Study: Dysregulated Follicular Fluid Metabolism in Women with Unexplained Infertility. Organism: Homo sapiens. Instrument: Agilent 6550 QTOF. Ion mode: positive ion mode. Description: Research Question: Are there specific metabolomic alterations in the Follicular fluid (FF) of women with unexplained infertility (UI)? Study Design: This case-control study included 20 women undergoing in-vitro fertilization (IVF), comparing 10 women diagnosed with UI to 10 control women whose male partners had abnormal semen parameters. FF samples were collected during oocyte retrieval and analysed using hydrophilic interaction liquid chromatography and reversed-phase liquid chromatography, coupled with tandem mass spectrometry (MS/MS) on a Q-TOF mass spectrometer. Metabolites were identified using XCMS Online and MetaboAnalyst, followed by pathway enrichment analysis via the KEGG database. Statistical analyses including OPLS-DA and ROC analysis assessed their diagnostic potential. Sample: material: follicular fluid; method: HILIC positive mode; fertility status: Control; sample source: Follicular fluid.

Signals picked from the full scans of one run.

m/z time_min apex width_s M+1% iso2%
153.064 18.82 1.2e3 53 - -
349.114 18.82 1.2e3 43 - -
452.246 18.88 1.6e3 31 - -
480.244 18.88 1.5e3 222 - -
227.120 18.88 1.5e3 130 - -
259.110 18.88 1.5e3 195 - -
647.454 18.88 1.4e3 21 - -
172.149 18.88 1.2e3 22 - -
901.794 18.88 1.1e3 26 - -
600.512 18.96 2.1e3 264 - -
544.452 18.96 2.1e3 250 - -
681.663 18.96 1.7e3 265 - -
468.244 18.96 1.7e3 222 - -
178.075 18.96 1.5e3 17 - -
256.297 18.96 1.2e3 63 - -
160.130 19.02 1.3e3 31 - -
678.474 19.02 1.2e3 118 - -
353.191 19.11 2.0e3 126 - -
327.198 19.11 1.5e3 166 - -
513.413 19.11 1.5e3 85 - -
816.634 19.11 1.5e3 170 - -
478.230 19.11 1.4e3 123 - -
502.372 19.11 1.4e3 44 - -
377.132 19.11 1.3e3 71 - -
131.014 19.17 2.5e3 242 - -
774.593 19.17 2.4e3 197 49 -
260.093 19.17 1.6e3 50 - -
119.014 19.17 1.5e3 182 - -
453.395 19.17 1.2e3 33 - -
157.135 19.26 1.6e3 292 - -
311.196 19.26 1.5e3 124 - -
116.069 19.26 1.4e3 122 - -
395.228 19.32 1.6e3 218 - -
509.498 19.32 1.4e3 129 - -
376.148 19.32 1.2e3 44 - -
178.058 19.41 1.8e3 212 - -
256.818 19.41 1.3e3 32 - -
410.930 19.48 2.1e3 204 - -
380.215 19.48 1.3e3 18 - -
219.085 19.56 1.3e3 200 - -
363.307 19.56 1.3e3 50 - -
644.759 19.56 1.1e3 53 - -
277.117 19.63 2.0e3 36 - -
738.916 19.63 2.0e3 175 - -
244.112 19.63 1.6e3 35 - -
161.043 19.63 1.6e3 113 - -
524.849 19.63 1.4e3 129 - -
452.247 19.63 1.3e3 53 - -
408.932 19.71 2.1e3 196 - -
307.128 19.71 1.6e3 255 - -
441.294 19.71 1.4e3 242 - -
139.049 19.71 1.3e3 35 - -
901.794 19.71 1.2e3 27 - -
216.133 19.71 1.1e3 50 - -
782.436 19.77 1.9e3 137 - -
780.438 19.77 1.7e3 121 - -
784.433 19.77 1.5e3 102 - -
153.063 19.77 1.3e3 26 - -
120.062 19.77 1.3e3 89 - -
568.567 19.77 1.2e3 36 - -
257.040 19.86 3.9e3 227 - -
565.042 19.86 2.4e3 205 - -
379.197 19.86 1.5e3 45 - -
383.315 19.86 1.5e3 226 - -
238.062 19.92 1.8e3 244 - -
214.250 19.92 1.5e3 178 - -
482.259 19.92 1.4e3 154 - -
244.261 19.92 1.4e3 174 - -
459.183 19.92 1.3e3 53 - -
178.075 19.92 1.3e3 39 - -
391.337 19.92 1.2e3 44 - -
747.562 19.92 1.1e3 35 - -
526.847 20.00 2.2e3 196 - -
229.139 20.00 1.6e3 218 - -
281.142 20.00 1.5e3 58 - -
501.372 20.00 1.4e3 210 - -
761.581 20.00 1.3e3 104 - -
810.744 20.00 1.1e3 53 - -
381.184 20.07 1.9e3 188 - -
120.080 20.07 1.3e3 39 - -
254.246 20.07 1.3e3 44 - -
157.168 20.07 1.3e3 30 - -
796.874 20.07 1.3e3 71 - -
398.198 20.07 1.2e3 48 - -
575.408 20.07 1.2e3 75 - -
256.297 20.07 1.1e3 45 - -
563.044 20.15 3.0e3 218 - -
621.002 20.15 1.9e3 196 - -
270.050 20.15 1.4e3 53 - -
736.919 20.15 1.2e3 41 - -
517.367 20.15 1.2e3 53 - -
749.509 20.15 1.1e3 27 - -
801.614 20.22 1.5e3 191 - -
682.955 20.22 1.2e3 125 - -
239.030 20.30 2.0e3 214 - -
772.581 20.36 1.8e3 200 - -
309.181 20.36 1.4e3 36 - -
740.913 20.36 1.3e3 107 - -
245.097 20.36 1.2e3 32 - -
547.164 20.45 2.1e3 185 - -
